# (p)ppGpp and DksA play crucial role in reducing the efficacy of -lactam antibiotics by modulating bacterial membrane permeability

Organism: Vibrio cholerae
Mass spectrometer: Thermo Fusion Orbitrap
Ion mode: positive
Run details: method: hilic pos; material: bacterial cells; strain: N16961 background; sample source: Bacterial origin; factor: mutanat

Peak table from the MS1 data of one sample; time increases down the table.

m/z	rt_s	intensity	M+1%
378.215	313	4.8e3	-
172.170	314	1.7e4	-
544.512	314	1.5e4	-
558.489	314	1.2e4	-
398.644	314	1.1e4	-
156.984	314	9.4e3	-
374.656	314	8.0e3	-
298.105	314	6.7e3	-
548.506	314	6.6e3	-
158.040	314	5.9e3	-
439.640	314	4.3e3	-
186.160	316	4.1e4	-
113.107	316	2.7e4	-
133.032	316	2.3e4	-
148.043	316	1.2e4	-
546.509	316	1.2e4	-
372.658	316	1.0e4	-
373.233	316	8.7e3	-
298.726	316	8.4e3	-
266.753	316	7.2e3	-
104.053	316	6.9e3	-
448.588	316	5.7e3	-
430.617	316	5.7e3	-
632.421	316	5.6e3	-
522.521	316	5.5e3	-
365.707	316	5.5e3	-
300.723	316	5.5e3	-
883.460	316	5.0e3	-
842.637	316	4.9e3	-
600.473	316	4.7e3	-
582.476	316	4.5e3	-
569.534	316	4.3e3	-
81.045	316	4.2e3	-
280.191	318	4.9e4	35
260.761	318	4.1e4	-
346.197	318	3.7e4	-
127.050	318	2.4e4	-
252.184	318	1.9e4	-
408.626	318	1.4e4	-
102.037	318	1.3e4	-
